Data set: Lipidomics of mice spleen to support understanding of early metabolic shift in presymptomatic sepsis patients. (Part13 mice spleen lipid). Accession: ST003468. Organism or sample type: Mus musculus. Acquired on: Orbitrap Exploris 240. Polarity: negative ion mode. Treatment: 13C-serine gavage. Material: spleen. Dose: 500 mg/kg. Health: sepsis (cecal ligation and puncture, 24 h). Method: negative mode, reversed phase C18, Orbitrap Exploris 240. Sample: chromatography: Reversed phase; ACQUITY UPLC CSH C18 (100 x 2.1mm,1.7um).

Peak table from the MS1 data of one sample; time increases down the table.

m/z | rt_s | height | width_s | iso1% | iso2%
353.200 | 189 | 2.0e5 | 4 | - | -
677.139 | 189 | 2.0e5 | 3 | - | -
780.520 | 189 | 1.9e5 | 3 | - | -
343.995 | 189 | 1.9e5 | 5 | - | -
781.557 | 189 | 1.8e5 | 4 | - | -
603.228 | 189 | 1.7e5 | 5 | 32 | -
837.490 | 189 | 1.7e5 | 3 | 68 | 83
337.205 | 189 | 1.6e5 | 4 | - | -
782.558 | 189 | 1.5e5 | 3 | 42 | -
639.556 | 189 | 1.5e5 | 3 | - | -
609.152 | 189 | 1.5e5 | 3 | - | -
397.226 | 189 | 1.5e5 | 4 | - | -
440.223 | 189 | 1.4e5 | 3 | - | -
1005.499 | 189 | 1.3e5 | 4 | 60 | -
762.425 | 189 | 1.2e5 | 3 | - | -
310.870 | 189 | 1.2e5 | 7 | - | -
378.858 | 189 | 1.2e5 | 7 | - | -
491.359 | 189 | 1.1e5 | 7 | - | -
638.198 | 189 | 1.0e5 | 5 | - | -
417.112 | 189 | 1.0e5 | 4 | - | -
319.231 | 189 | 9.9e4 | 4 | - | -
868.430 | 189 | 9.9e4 | 3 | - | -
570.211 | 190 | 4.0e5 | 7 | - | -
372.901 | 190 | 3.1e5 | 27 | - | -
378.918 | 190 | 2.3e5 | 7 | - | -
807.577 | 190 | 2.1e5 | 4 | - | -
731.065 | 190 | 1.8e5 | 3 | 57 | 56
316.887 | 190 | 1.5e5 | 5 | - | -
576.863 | 190 | 1.0e5 | 14 | - | -
768.156 | 190 | 1.5e5 | 6 | - | -
858.463 | 190 | 1.4e5 | 5 | - | -
860.460 | 190 | 1.4e5 | 5 | - | -
299.026 | 191 | 2.3e5 | 5 | - | -
371.066 | 191 | 2.1e5 | 5 | 30 | -
597.079 | 191 | 1.7e5 | 3 | 56 | 38
861.458 | 191 | 1.6e5 | 5 | 55 | 48
507.121 | 191 | 1.5e5 | 12 | - | -
857.462 | 191 | 1.4e5 | 5 | - | -
531.345 | 191 | 9.8e4 | 3 | - | -
492.194 | 192 | 7.2e5 | 8 | - | -
